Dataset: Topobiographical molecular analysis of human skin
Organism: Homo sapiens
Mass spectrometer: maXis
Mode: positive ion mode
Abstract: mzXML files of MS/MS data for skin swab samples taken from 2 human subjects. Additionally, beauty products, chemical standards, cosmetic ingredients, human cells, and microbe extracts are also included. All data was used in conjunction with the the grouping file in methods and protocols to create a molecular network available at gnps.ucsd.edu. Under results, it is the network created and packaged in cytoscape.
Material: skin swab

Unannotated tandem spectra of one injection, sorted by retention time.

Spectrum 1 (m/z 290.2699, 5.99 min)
+++ (30-100%)	271.223 253.210 272.231 219.208 234.191 215.179 237.220 179.183 113.097 151.148

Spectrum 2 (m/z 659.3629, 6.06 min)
+++ (30-100%)	365.134
++ (10-30%)	366.138 317.206
+ (0-10%)	163.073 649.305 164.082 625.379 245.116 105.033 251.161

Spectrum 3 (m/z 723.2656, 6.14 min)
+++ (30-100%)	381.110 382.111
++ (10-30%)	383.105
+ (0-10%)	365.135 202.182 178.117 384.265 550.703 211.922 229.113

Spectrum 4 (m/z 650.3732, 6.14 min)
+++ (30-100%)	365.135
++ (10-30%)	163.074 367.138 366.136 105.031 362.131 343.154 364.250
+ (0-10%)	307.919 99.050

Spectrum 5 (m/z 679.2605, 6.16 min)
+++ (30-100%)	365.135 337.103
++ (10-30%)	366.137 338.105
+ (0-10%)	188.182 368.250 265.190 330.247 337.211 343.168

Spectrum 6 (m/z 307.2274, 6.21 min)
+++ (30-100%)	249.198 285.176 137.129 118.999 225.110 266.908 305.203 164.110 259.122 266.136

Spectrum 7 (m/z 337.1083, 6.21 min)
+++ (30-100%)	337.104
+ (0-10%)	314.132 287.153 113.978 102.058 131.083 231.209 241.068 207.145 227.140

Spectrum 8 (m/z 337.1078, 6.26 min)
+++ (30-100%)	337.104
+ (0-10%)	295.169 316.129 273.117 291.124 293.132 275.107 135.118 314.137 255.099

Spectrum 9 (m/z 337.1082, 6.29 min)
+++ (30-100%)	291.126 223.202 255.103 114.989 137.101 189.097 212.110 276.117 229.201 314.134

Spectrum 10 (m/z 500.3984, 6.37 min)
+++ (30-100%)	500.394
++ (10-30%)	236.146 482.384 483.390
+ (0-10%)	289.185 300.255 121.065 237.154 209.115 485.345

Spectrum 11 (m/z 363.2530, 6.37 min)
+++ (30-100%)	363.248
++ (10-30%)	361.237 163.070 267.233 360.221 361.169 126.041 187.144 326.019 331.658

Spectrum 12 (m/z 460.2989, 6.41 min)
+++ (30-100%)	363.310
++ (10-30%)	364.312 195.120 380.337 213.215
+ (0-10%)	441.311 257.241 441.236 365.323 174.940

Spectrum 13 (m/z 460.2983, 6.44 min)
+++ (30-100%)	363.308
++ (10-30%)	364.313 441.325 195.120 315.178 121.067
+ (0-10%)	213.224 442.325 192.141 380.333

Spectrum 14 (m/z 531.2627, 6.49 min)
+++ (30-100%)	531.257
++ (10-30%)	452.389
+ (0-10%)	529.347 142.939 413.267 427.302 327.187 276.322 301.271 243.164

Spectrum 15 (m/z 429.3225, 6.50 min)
+++ (30-100%)	177.111 368.216 137.101 282.169 200.000 117.069 124.049 144.100 183.090 325.241

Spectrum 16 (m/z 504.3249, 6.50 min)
+++ (30-100%)	407.335 424.363
++ (10-30%)	408.339
+ (0-10%)	133.086 485.343 257.244 291.229 239.147 425.367 486.350

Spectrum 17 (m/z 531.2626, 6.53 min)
+++ (30-100%)	531.256
++ (10-30%)	283.158 491.337 529.350
+ (0-10%)	301.167 494.302 142.938 265.145 284.161 287.201

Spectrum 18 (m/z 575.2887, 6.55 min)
+++ (30-100%)	575.283
+ (0-10%)	142.937 283.158 456.335 163.074 496.420 275.193 471.329 455.333 271.166

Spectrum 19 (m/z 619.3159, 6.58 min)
+++ (30-100%)	619.309
+ (0-10%)	499.360 265.102 337.102 142.937 287.138 455.340 539.352 541.457 319.212

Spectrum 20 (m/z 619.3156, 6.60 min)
+++ (30-100%)	619.307
++ (10-30%)	499.362 539.417
+ (0-10%)	265.101 339.238 500.358 142.937 239.083 257.245 195.060

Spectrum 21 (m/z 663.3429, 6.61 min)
+++ (30-100%)	663.335
++ (10-30%)	543.383 544.385
+ (0-10%)	221.137 287.142 499.354 562.409 142.937 265.100 545.385

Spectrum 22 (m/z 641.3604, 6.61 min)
+++ (30-100%)	561.395
++ (10-30%)	562.399
+ (0-10%)	627.467 365.134 564.407 518.358 176.093 177.108 556.440 117.094

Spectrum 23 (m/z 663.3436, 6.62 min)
+++ (30-100%)	663.336
++ (10-30%)	543.386 544.392
+ (0-10%)	562.400 365.131 583.437 584.449 659.516 142.934 337.105

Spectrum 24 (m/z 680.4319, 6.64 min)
+++ (30-100%)	600.466 601.469
++ (10-30%)	365.134 605.426 584.444
+ (0-10%)	583.434 188.095 467.336 602.469 585.452

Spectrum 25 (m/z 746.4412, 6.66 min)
+++ (30-100%)	649.447 650.456
++ (10-30%)	651.460
+ (0-10%)	729.533 631.442 133.088 142.017 646.504 145.020 514.114

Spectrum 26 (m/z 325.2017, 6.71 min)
+++ (30-100%)	285.278 286.284 267.270
++ (10-30%)	119.084 245.225 269.136 151.075 155.173 261.881 251.236

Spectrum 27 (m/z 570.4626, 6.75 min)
+++ (30-100%)	570.458 553.428 554.435 371.227
++ (10-30%)	133.084 327.195 568.428
+ (0-10%)	177.112 372.225 221.133

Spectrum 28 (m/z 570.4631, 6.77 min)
+++ (30-100%)	570.456 553.430 554.435
++ (10-30%)	371.229 133.086 177.113 183.208 377.320 155.097
+ (0-10%)	351.255

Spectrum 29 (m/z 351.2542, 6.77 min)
+++ (30-100%)	348.747 151.095 307.054 152.002 233.230 309.138 152.098 232.130 212.052 291.160

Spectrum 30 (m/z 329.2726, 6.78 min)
+++ (30-100%)	237.220 219.210 311.254 118.085 121.101 149.056
++ (10-30%)	123.118 135.114 238.223 220.212

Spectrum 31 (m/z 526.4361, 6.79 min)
+++ (30-100%)	526.431 509.404 327.199 510.405
++ (10-30%)	133.085 177.113 271.255 309.193 328.202 294.126

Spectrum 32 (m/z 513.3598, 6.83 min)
+++ (30-100%)	513.356
++ (10-30%)	377.193 511.339 169.011
+ (0-10%)	290.221 400.303 406.247 109.062 97.099 191.188

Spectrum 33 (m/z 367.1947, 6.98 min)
+++ (30-100%)	365.136
++ (10-30%)	365.266 285.137 321.153 303.147 301.140
+ (0-10%)	141.958 365.209 183.044 286.139

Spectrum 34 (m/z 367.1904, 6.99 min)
+++ (30-100%)	365.134
++ (10-30%)	365.265 321.154 285.135 303.144 339.164
+ (0-10%)	364.280 344.172 243.096 323.150

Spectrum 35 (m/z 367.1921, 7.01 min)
+++ (30-100%)	365.135
++ (10-30%)	365.265
+ (0-10%)	339.170 321.152 169.070 285.131 303.148 326.166 323.166 96.956

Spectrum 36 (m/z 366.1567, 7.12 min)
+++ (30-100%)	243.096 147.118 320.258 233.167 141.111 151.092 169.016 307.131

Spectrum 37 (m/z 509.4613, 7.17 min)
+++ (30-100%)	237.220 255.230
++ (10-30%)	256.228 467.794 473.422 238.222 143.105 181.160 199.165 219.205

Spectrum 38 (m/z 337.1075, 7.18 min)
+++ (30-100%)	337.103
++ (10-30%)	311.188
+ (0-10%)	274.145 335.124 219.178 267.119 236.139 277.200 91.048 319.287

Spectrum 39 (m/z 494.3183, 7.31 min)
+++ (30-100%)	369.295 449.254
++ (10-30%)	370.300 450.258
+ (0-10%)	451.245 179.950 219.175 383.451 369.246 292.923

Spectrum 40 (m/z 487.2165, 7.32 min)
+++ (30-100%)	487.210 243.230
++ (10-30%)	225.220
+ (0-10%)	244.228 101.097 207.215 347.307 127.148 262.245 365.116

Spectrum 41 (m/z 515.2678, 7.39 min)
+++ (30-100%)	515.261
++ (10-30%)	513.355
+ (0-10%)	436.401 142.937 455.314 397.274 437.394 379.277 492.946 381.278

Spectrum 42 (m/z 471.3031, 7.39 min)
+++ (30-100%)	391.339 195.121
++ (10-30%)	392.340 177.107 133.085 283.252
+ (0-10%)	393.347 119.084 196.124 117.094

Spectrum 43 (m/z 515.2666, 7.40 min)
+++ (30-100%)	515.262
++ (10-30%)	437.404
+ (0-10%)	513.355 436.405 142.937 438.401 177.087 391.338 432.103 105.038

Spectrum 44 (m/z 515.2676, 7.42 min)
+++ (30-100%)	515.261
+ (0-10%)	436.402 142.939 513.353 177.090 455.317 391.346 398.268 153.095 435.307

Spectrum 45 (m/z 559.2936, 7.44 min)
+++ (30-100%)	559.287
++ (10-30%)	142.941 455.336
+ (0-10%)	347.242 303.227 501.293 436.388 206.007 268.955 288.888

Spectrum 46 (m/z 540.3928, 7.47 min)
+++ (30-100%)	457.350 458.350
++ (10-30%)	459.356
+ (0-10%)	233.230 540.387 251.237 269.259 123.114 220.930 311.158

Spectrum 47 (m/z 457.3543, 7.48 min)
+++ (30-100%)	457.347
+ (0-10%)	238.160 339.352 187.074 310.128 109.103 438.114 153.009 116.081 455.348

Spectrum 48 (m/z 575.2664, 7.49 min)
+++ (30-100%)	575.260
++ (10-30%)	496.419 309.278 325.206 479.393
+ (0-10%)	339.349 111.116 173.992 572.916 273.267

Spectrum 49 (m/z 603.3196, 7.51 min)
+++ (30-100%)	603.314
+ (0-10%)	499.362 524.448 239.086 195.058 483.362 484.370 523.358 237.064 142.938

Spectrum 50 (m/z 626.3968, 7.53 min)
+++ (30-100%)	501.373
++ (10-30%)	502.377 545.401 546.408
+ (0-10%)	185.792 125.998 623.411 280.146 360.168 504.390

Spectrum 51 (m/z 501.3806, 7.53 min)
+++ (30-100%)	501.375
+ (0-10%)	498.362 499.374 154.090 141.120 283.252 280.215 141.049 213.101 357.174

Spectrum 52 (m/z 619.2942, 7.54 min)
+++ (30-100%)	619.289 540.448
++ (10-30%)	300.288 616.568 351.223
+ (0-10%)	523.417 541.450 141.120 166.144 180.985

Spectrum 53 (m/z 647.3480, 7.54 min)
+++ (30-100%)	647.339 527.392
+ (0-10%)	142.938 265.101 287.143 523.354 528.398 296.205 568.464 239.082

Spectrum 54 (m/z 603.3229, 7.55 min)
+++ (30-100%)	524.446 483.361 523.414 195.060 142.937 239.086
++ (10-30%)	499.356 435.301 439.344 479.408

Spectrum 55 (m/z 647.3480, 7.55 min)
+++ (30-100%)	647.342
++ (10-30%)	527.390
+ (0-10%)	239.086 142.936 528.392 568.478 309.126 543.380 265.103 283.113

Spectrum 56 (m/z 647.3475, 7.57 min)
+++ (30-100%)	647.339
++ (10-30%)	527.390
+ (0-10%)	568.475 528.395 239.083 265.102 570.483 142.938 455.332 569.478

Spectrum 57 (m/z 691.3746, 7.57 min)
+++ (30-100%)	691.365
++ (10-30%)	571.415 572.420 589.434
+ (0-10%)	309.127 367.285 237.069 376.209 435.309 527.387

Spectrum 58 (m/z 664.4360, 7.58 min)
+++ (30-100%)	584.472 585.473 568.479 589.422
++ (10-30%)	567.446 371.224 586.485 309.190
+ (0-10%)	662.422 569.515

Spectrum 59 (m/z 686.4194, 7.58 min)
+++ (30-100%)	589.429
++ (10-30%)	590.427 591.430 545.410
+ (0-10%)	605.401 561.370 571.414 151.036 386.243 562.480

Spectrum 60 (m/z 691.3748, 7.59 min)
+++ (30-100%)	691.367
++ (10-30%)	571.416
+ (0-10%)	572.419 527.391 590.425 239.083 591.439 142.937 287.150 195.058

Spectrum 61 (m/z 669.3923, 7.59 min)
+++ (30-100%)	589.427 590.427
++ (10-30%)	545.403 546.404 584.480 591.431
+ (0-10%)	652.515 325.172 586.472 159.006

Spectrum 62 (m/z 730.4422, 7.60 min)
+++ (30-100%)	633.455 634.457
+ (0-10%)	636.463 635.469 615.446 647.345 629.489 629.338 437.232 521.674

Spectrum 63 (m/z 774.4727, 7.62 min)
+++ (30-100%)	677.479 678.484
+ (0-10%)	679.479 673.518 659.469 680.501 678.577 621.090 753.084 772.522

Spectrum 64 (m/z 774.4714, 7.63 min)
+++ (30-100%)	677.479 678.481
++ (10-30%)	679.479
+ (0-10%)	673.529 659.467 680.480 675.562 384.058 489.294 675.456

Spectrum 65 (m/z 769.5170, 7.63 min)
+++ (30-100%)	672.525 677.484
++ (10-30%)	673.528
+ (0-10%)	674.529 655.486 193.165 672.442 199.120 177.112 649.428

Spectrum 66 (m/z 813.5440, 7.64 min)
+++ (30-100%)	716.553 717.552 721.506
++ (10-30%)	718.549
+ (0-10%)	722.503 737.515 82.938 133.087 721.649 137.057

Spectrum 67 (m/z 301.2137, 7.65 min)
+++ (30-100%)	301.211 258.249
++ (10-30%)	257.245 240.238 259.255
+ (0-10%)	276.263 275.259 113.056 95.086 107.086

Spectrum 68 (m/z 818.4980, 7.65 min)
+++ (30-100%)	721.505 722.512
++ (10-30%)	723.506
+ (0-10%)	816.453 717.561 703.509 718.566 299.190 718.672 284.824

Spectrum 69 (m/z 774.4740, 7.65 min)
+++ (30-100%)	677.481 678.485
++ (10-30%)	679.485
+ (0-10%)	673.531 659.474 278.279 674.535 208.920 758.430 351.174

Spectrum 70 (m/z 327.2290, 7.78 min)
+++ (30-100%)	327.225
++ (10-30%)	285.275 266.251 248.245 284.267 122.108
+ (0-10%)	299.259 305.294 126.130 268.291

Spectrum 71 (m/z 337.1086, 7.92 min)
+++ (30-100%)	337.104
+ (0-10%)	335.124 335.180 203.178 306.884 151.102 335.210 111.077 217.108 273.254

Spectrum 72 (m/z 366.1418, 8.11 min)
+++ (30-100%)	366.137
++ (10-30%)	283.892
+ (0-10%)	349.350 364.433 334.306 279.128 303.134 364.323 243.102

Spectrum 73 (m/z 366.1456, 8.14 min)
+++ (30-100%)	366.141
++ (10-30%)	151.095 226.168 295.173 347.058 150.014
+ (0-10%)	243.098

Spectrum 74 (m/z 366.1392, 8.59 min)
+++ (30-100%)	366.136
++ (10-30%)	278.969 163.075
+ (0-10%)	224.098 179.090

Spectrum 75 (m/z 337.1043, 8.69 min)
+++ (30-100%)	337.103
+ (0-10%)	319.284 303.227 140.988 157.019 224.878 255.115 290.885 335.187

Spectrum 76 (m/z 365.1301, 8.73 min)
+++ (30-100%)	365.134
+ (0-10%)	151.094 243.097 335.212

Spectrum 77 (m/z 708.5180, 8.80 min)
+++ (30-100%)	663.454 708.514 439.201 383.138 365.134 664.455 327.077
++ (10-30%)	495.267 384.145 440.210

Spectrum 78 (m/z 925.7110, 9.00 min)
+++ (30-100%)	922.012 923.015
++ (10-30%)	925.705 924.023 677.977 173.153 789.990
+ (0-10%)	566.953 791.002 565.961

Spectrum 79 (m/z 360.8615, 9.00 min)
+++ (30-100%)	163.075
++ (10-30%)	105.033 107.965 126.982
+ (0-10%)	359.177 106.041 205.913 297.209 231.155 164.079

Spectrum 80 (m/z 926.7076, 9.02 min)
+++ (30-100%)	923.014 922.014 924.023
++ (10-30%)	926.717 231.192 173.152 832.625
+ (0-10%)	231.219 233.164 115.108

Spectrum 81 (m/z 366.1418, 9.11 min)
+++ (30-100%)	366.140
++ (10-30%)	243.090 219.143 285.133
+ (0-10%)	324.316 269.154 141.116 299.187

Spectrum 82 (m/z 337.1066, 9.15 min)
+++ (30-100%)	337.104
+ (0-10%)	142.119 132.991 165.921 184.893 335.184 335.218

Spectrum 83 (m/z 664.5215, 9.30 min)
+++ (30-100%)	227.196 655.993 658.976 656.498 117.092 175.130 662.511 173.156 661.453 662.169

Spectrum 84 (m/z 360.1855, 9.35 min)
+++ (30-100%)	163.075
++ (10-30%)	105.032 164.078
+ (0-10%)	131.072 162.966 298.029 192.942 107.964

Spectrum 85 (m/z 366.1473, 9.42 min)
+++ (30-100%)	243.102 129.989 169.127 199.028 249.189 135.111

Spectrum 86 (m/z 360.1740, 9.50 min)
+++ (30-100%)	163.075
++ (10-30%)	105.032 164.076 107.965
+ (0-10%)	106.035 143.106 213.137 163.103 192.941

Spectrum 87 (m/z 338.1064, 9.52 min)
+++ (30-100%)	338.109
++ (10-30%)	237.087 133.087 130.075 184.897 287.690

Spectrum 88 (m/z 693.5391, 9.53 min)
+++ (30-100%)	693.533
++ (10-30%)	685.018 173.153 687.495 302.944 95.921
+ (0-10%)	174.157 185.113 528.771 116.077

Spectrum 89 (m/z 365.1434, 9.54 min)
+++ (30-100%)	184.891 141.113 347.310 363.206 243.090 107.964 363.173

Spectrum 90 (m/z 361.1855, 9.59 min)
+++ (30-100%)	163.075
++ (10-30%)	105.033 107.964
+ (0-10%)	164.078 226.958 149.061 132.987 190.901 159.965 181.948
